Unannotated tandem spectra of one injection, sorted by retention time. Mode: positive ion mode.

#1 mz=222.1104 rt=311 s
135.080:26 137.967:37 147.126:54 147.851:16 149.099:15 149.133:35 151.039:37 153.048:16 163.150:24 173.047:30 174.989:27 185.993:29 195.042:32 196.042:54 199.009:21 200.004:40 222.112:100

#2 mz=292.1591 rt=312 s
77.007:37 94.012:12 94.032:79 119.088:21 137.132:18 151.115:14 153.123:26 169.060:12 171.141:13 179.143:23 226.138:22 229.114:21 239.279:15 254.129:18 273.208:19 274.144:31 278.042:12 290.181:100

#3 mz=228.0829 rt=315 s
84.026:13 98.973:24 116.980:12 134.996:16 135.028:13 135.079:44 149.044:13 158.997:37 164.022:12 177.008:22 179.051:37 181.085:100 182.088:15 188.059:14 195.017:23 200.055:86 201.057:19 209.056:51

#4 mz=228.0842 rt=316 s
116.987:16 134.996:5 135.081:31 136.085:9 146.995:6 158.996:23 164.042:10 177.006:19 178.010:6 179.045:10 181.087:98 182.090:10 188.051:7 191.042:6 200.052:100 200.255:5 209.057:50 228.085:7

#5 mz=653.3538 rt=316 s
135.081:11 136.083:2 177.124:2 181.054:1 181.086:87 182.090:8 191.139:1 235.136:1 237.149:100 238.152:13 239.162:1 309.080:1 415.196:1 455.155:1 653.359:4

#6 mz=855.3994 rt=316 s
181.085:8 203.051:1 237.149:14 238.152:5 259.129:6 335.118:1 434.238:3 435.243:1 439.194:100 440.196:21 441.199:3

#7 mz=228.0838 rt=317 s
98.976:20 110.974:15 116.987:9 135.082:87 137.036:9 158.998:12 177.006:67 179.039:10 181.086:100 200.018:9 200.051:86 200.201:9 204.083:10 204.999:14 209.058:53 210.065:11 213.148:9 228.084:27

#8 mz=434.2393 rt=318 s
135.081:23 166.094:3 181.086:90 182.070:5 182.089:10 192.955:3 221.193:4 235.170:4 237.065:4 237.148:100 238.155:14 271.130:7 312.133:4 313.023:4 395.138:4 419.128:3 425.223:3 432.305:3

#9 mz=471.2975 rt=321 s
107.088:11 144.071:15 145.094:10 147.121:12 151.016:20 159.115:14 161.130:11 199.151:20 255.219:23 256.222:18 273.220:100 274.223:40 291.232:21 307.218:12 371.094:13 469.125:12 469.238:13 471.293:19

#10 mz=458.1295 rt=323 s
117.054:15 151.074:14 187.094:18 188.106:45 206.099:15 220.085:22 223.124:14 234.096:64 235.102:51 236.097:20 282.092:24 285.083:16 296.163:20 362.209:15 455.208:15 456.183:27 456.229:15 458.131:100

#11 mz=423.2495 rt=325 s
121.058:5 149.094:5 153.124:5 167.095:6 223.134:7 261.147:21 299.207:5 309.182:9 345.203:9 361.197:13 363.171:8 363.216:100 364.221:15 385.200:15 391.711:6 400.201:7 401.183:9 403.213:15

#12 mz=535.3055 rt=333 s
126.023:6 131.084:4 139.075:3 144.099:4 149.097:3 249.147:3 249.183:4 262.055:3 328.070:3 351.215:5 374.196:4 409.308:4 410.287:24 411.299:5 420.185:3 486.052:3 511.283:3 535.304:100

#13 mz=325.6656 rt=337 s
95.089:8 132.096:12 159.118:8 177.007:44 206.114:10 224.122:17 233.151:10 237.090:11 245.135:20 255.096:10 266.105:16 269.222:10 305.148:24 314.159:88 315.124:9 323.162:100 323.667:31 324.122:9

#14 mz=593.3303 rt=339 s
161.136:2 213.164:2 237.142:2 247.166:2 264.081:2 288.953:2 293.292:2 374.290:3 396.197:2 416.971:2 454.894:2 455.182:2 455.234:3 481.250:2 528.309:3 553.212:2 590.824:3 593.330:100

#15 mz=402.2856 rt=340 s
121.100:6 132.991:4 133.055:4 137.131:5 142.947:5 155.121:6 155.144:8 163.153:6 181.084:10 237.150:17 238.149:6 324.083:4 343.176:3 345.201:4 361.203:5 400.183:4 400.337:5 402.286:100

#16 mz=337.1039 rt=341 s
95.083:8 117.075:7 157.062:8 198.968:7 215.142:8 263.104:9 275.058:7 290.169:7 292.960:7 293.961:8 308.234:8 313.205:9 318.173:9 320.970:7 321.131:7 335.219:15 335.266:7 337.103:100

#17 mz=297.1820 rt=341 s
86.062:16 86.095:72 95.089:17 109.064:30 129.104:35 135.080:64 136.020:48 159.122:13 169.085:32 177.127:43 181.083:62 214.036:14 221.069:16 237.149:100 238.144:14 243.216:15 251.085:14 263.038:15

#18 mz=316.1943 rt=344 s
77.005:46 81.068:9 85.027:27 94.032:100 107.084:10 137.129:12 144.092:10 149.056:18 179.151:17 256.163:9 277.021:9 289.091:14 294.142:13 295.158:10 298.180:11 301.170:11 314.142:18 314.233:56

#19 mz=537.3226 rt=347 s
126.022:17 148.108:5 163.005:5 220.987:5 223.203:9 287.216:7 325.241:7 343.067:5 348.006:5 371.242:5 377.227:5 411.327:9 412.304:18 413.308:20 476.175:5 498.491:10 520.165:5 537.320:100

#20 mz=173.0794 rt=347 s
104.006:5 113.051:9 131.931:12 132.007:7 132.964:9 143.993:9 150.016:25 173.079:100

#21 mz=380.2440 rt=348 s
121.110:13 144.096:21 155.089:11 176.980:10 221.083:21 232.117:53 247.087:10 251.072:11 261.039:13 303.206:11 313.204:10 313.905:11 315.189:10 335.238:10 339.235:10 347.221:22 370.110:11 380.243:100

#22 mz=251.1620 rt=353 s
83.077:7 125.095:11 135.048:5 159.020:6 177.022:5 177.092:9 191.034:7 215.145:4 233.073:9 251.162:100

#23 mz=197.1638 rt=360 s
82.987:9 94.075:9 121.083:7 124.061:7 125.095:12 126.938:6 137.132:6 153.019:6 155.103:5 156.971:5 172.979:10 174.971:13 176.982:7 197.161:100

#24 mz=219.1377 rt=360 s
81.069:8 90.978:13 135.122:9 158.042:5 158.147:10 161.023:13 175.112:8 195.004:9 219.135:100

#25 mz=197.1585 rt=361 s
84.079:50 107.087:71 125.086:43 125.117:48 137.135:40 143.017:60 151.111:90 158.973:41 174.943:33 174.978:69 176.016:78 179.137:100 195.124:47

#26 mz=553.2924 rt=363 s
79.056:8 105.065:7 122.027:11 155.005:9 169.875:7 187.150:16 243.150:7 358.688:7 390.268:7 392.294:8 425.258:11 449.069:7 492.264:8 519.501:17 520.015:10 526.990:11 528.010:9 553.296:100

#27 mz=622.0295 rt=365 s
126.024:8 151.104:9 187.146:8 204.976:8 212.918:11 217.127:8 269.187:22 306.110:8 333.236:8 334.388:9 337.127:8 352.201:9 367.113:9 413.303:12 445.288:8 540.005:12 558.018:11 622.033:100

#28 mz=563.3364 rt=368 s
119.085:4 126.021:13 135.113:3 144.104:6 148.003:2 259.211:2 277.221:5 302.866:2 361.237:2 379.251:5 384.207:3 402.231:4 437.342:3 438.277:7 438.323:23 439.327:7 498.487:2 563.335:100

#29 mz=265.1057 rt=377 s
116.933:9 161.140:9 165.010:7 178.074:6 189.091:4 203.101:4 204.012:5 205.054:5 206.027:6 243.099:5 247.098:8 256.934:7 257.025:7 265.106:100

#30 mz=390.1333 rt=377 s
85.034:12 137.101:10 149.023:7 152.953:8 171.080:7 183.044:11 195.148:12 219.096:8 222.046:15 247.182:8 269.955:12 290.965:9 320.083:7 325.652:14 346.085:8 347.196:9 369.170:10 390.131:100

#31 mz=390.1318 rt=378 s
122.102:14 138.986:9 159.021:10 179.140:9 185.069:14 203.101:13 212.078:10 250.072:14 270.970:14 271.077:16 286.878:10 291.020:12 330.888:12 362.912:9 365.003:9 385.089:14 388.298:11 390.134:100

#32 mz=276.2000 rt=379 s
95.086:4 107.083:5 111.080:6 123.115:5 125.087:4 130.096:4 138.098:4 157.122:5 158.155:4 163.150:32 181.159:15 195.103:6 199.168:10 231.140:4 234.949:4 259.176:100 260.180:9 262.181:3

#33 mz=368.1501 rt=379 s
135.080:4 148.007:27 168.025:5 197.077:5 199.063:6 211.117:5 223.139:5 224.971:6 231.838:5 248.994:7 261.176:5 276.247:5 278.895:4 305.143:7 307.079:5 324.160:7 344.975:5 368.154:100

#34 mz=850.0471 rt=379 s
83.024:4 245.936:7 359.953:4 366.956:4 431.963:7 435.334:4 523.942:5 543.959:10 583.140:5 655.917:5 664.806:4 675.987:10 740.265:6 748.715:6 807.927:10 808.000:100 808.995:18 850.041:23

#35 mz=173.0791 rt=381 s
84.963:8 132.009:16 149.938:8 150.015:94 150.960:10 168.021:17 173.079:100

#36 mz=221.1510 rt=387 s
118.090:12 131.987:10 139.961:12 141.963:9 150.985:16 156.009:8 163.062:10 192.998:8 196.965:8 198.959:7 205.124:10 209.013:11 221.150:100

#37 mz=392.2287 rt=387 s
77.004:9 83.019:8 104.992:7 113.060:100 114.061:10 149.021:8 156.948:7 182.965:7 203.113:9 240.125:7 248.177:7 270.039:7 270.176:6 273.005:6 366.970:11 375.197:10 390.125:7 392.233:36

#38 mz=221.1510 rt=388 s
84.958:7 118.081:10 149.022:8 167.021:7 175.973:8 180.978:10 199.992:18 219.008:5 219.133:7 221.151:100

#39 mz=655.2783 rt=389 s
175.038:3 212.120:2 276.312:2 478.233:5 492.255:2 522.913:2 523.232:6 524.224:3 537.257:6 538.252:3 559.141:2 581.245:3 582.251:3 595.263:2 596.264:7 597.265:4 598.275:2 655.277:100

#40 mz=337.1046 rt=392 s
82.948:17 91.050:11 123.084:14 164.991:14 206.090:18 231.136:9 237.953:11 244.891:15 245.127:12 250.934:11 255.072:11 278.829:18 290.159:10 299.194:17 316.126:9 335.202:12 335.231:18 337.103:100

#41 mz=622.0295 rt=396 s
210.921:8 273.213:8 278.921:8 329.972:8 337.104:10 338.104:8 341.123:11 351.961:11 389.053:9 393.979:27 411.977:9 416.954:11 457.020:9 458.300:9 520.962:8 522.909:8 560.992:9 622.027:100

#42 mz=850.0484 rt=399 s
148.980:4 182.970:5 245.937:5 297.118:5 300.946:5 319.930:7 334.854:5 424.876:5 561.941:6 654.897:6 675.977:6 699.400:6 712.863:6 747.782:6 807.694:5 807.995:100 809.001:41 850.048:23

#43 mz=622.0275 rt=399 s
95.914:12 175.026:9 204.939:8 223.128:8 243.940:12 244.928:11 259.049:9 289.951:9 331.951:13 333.940:9 368.951:8 371.978:13 374.842:9 495.982:8 534.921:9 559.896:8 620.187:11 622.030:100

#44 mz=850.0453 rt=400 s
167.935:6 175.987:8 225.091:5 319.937:5 328.981:5 430.189:5 431.951:8 480.929:5 563.958:8 675.882:5 675.970:6 731.073:5 742.888:5 807.866:7 807.938:8 807.998:100 809.001:12 850.042:11

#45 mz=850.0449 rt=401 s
167.107:5 200.108:7 239.094:8 245.937:10 264.924:5 276.978:6 319.932:8 356.207:9 435.899:7 460.988:6 474.724:6 726.854:5 801.210:5 808.006:100 808.237:8 809.013:24 810.013:5 850.055:35

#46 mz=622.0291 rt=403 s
150.981:11 158.963:18 159.930:12 212.915:15 289.944:21 305.215:13 309.205:13 318.892:11 319.198:10 373.979:10 415.974:13 433.890:10 455.988:10 457.963:13 540.021:13 548.951:12 563.924:10 622.024:100

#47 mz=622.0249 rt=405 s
101.065:9 158.959:7 212.971:7 217.965:8 331.953:20 336.946:8 343.128:7 365.120:11 374.991:8 377.042:10 380.945:7 388.187:11 394.923:7 398.823:8 421.045:8 464.879:12 470.078:9 622.021:100

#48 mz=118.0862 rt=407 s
106.021:11 112.978:7 118.085:100

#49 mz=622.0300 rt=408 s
231.137:11 288.915:9 291.939:9 307.972:8 327.153:7 338.976:7 349.963:7 353.963:7 376.973:7 393.989:9 463.797:7 477.954:7 477.992:8 540.014:8 558.067:9 618.999:7 619.095:8 622.030:100

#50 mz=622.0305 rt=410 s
201.160:8 267.942:9 290.930:15 299.008:9 307.159:8 310.282:8 326.952:7 349.961:9 361.013:7 396.813:8 458.117:7 477.965:8 516.996:8 540.003:15 557.956:10 562.294:10 579.951:11 622.029:100

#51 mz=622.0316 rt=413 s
125.990:12 190.977:11 192.106:12 199.981:11 243.939:15 248.983:9 274.944:19 287.941:9 290.824:10 333.949:9 358.976:9 408.903:9 427.207:9 511.214:11 540.006:13 558.027:16 572.795:10 622.026:100

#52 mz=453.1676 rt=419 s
80.949:4 83.021:5 192.957:5 212.902:9 224.216:6 272.942:5 308.225:6 310.897:5 330.981:4 342.951:4 355.045:5 375.015:7 379.026:7 410.924:4 411.003:4 430.851:7 432.811:7 453.172:100

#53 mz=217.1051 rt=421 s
99.947:14 149.014:9 188.071:8 217.104:100

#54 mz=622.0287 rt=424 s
174.033:8 204.977:7 287.949:8 294.148:6 377.207:9 396.935:7 422.840:7 446.959:7 456.013:9 457.004:9 457.983:8 462.943:6 477.986:7 495.963:7 512.859:7 564.180:8 581.960:7 622.033:100

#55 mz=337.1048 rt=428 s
80.944:9 165.092:13 228.983:11 235.995:9 250.942:21 251.069:8 258.911:11 266.939:13 274.979:10 287.187:6 311.894:8 313.868:8 320.174:12 330.925:9 335.126:6 335.211:16 335.247:6 337.105:100

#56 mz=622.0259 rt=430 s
174.029:7 225.182:13 243.947:9 268.920:7 278.950:8 325.666:16 331.952:10 354.985:8 382.340:9 386.899:10 446.083:8 472.667:11 520.518:13 537.996:10 564.759:8 592.207:7 620.411:11 622.030:100

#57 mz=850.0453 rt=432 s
132.990:5 372.813:5 379.170:9 431.947:5 437.197:22 438.205:9 442.000:5 479.998:5 501.032:7 524.883:5 547.001:5 675.967:10 676.973:5 807.942:18 808.002:100 808.998:10 809.037:9 850.046:42

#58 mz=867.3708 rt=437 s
437.198:2 453.070:2 453.168:100 454.173:27 455.106:1 455.171:10 456.180:2

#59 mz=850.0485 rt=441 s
173.008:3 173.994:2 245.942:3 391.929:2 437.193:100 438.198:18 439.204:4 451.951:2 455.213:2 471.951:3 563.972:3 577.970:2 675.995:5 766.760:4 807.881:3 808.000:63 809.010:7 850.055:17

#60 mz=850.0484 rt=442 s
135.003:2 211.033:2 245.929:4 337.222:3 392.887:2 437.130:5 437.194:100 437.904:2 438.198:30 439.200:4 471.973:3 543.965:3 563.970:2 675.978:3 807.847:3 807.994:48 809.006:6 850.054:13

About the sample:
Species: Mus musculus
Acquired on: Bruker impact HD (Q-TOF)
Preparation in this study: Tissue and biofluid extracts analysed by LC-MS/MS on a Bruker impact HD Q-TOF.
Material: urine
Treatment: poly(I:C) (maternal immune stimulation)
Time: embryonic day 17.5
Dataset: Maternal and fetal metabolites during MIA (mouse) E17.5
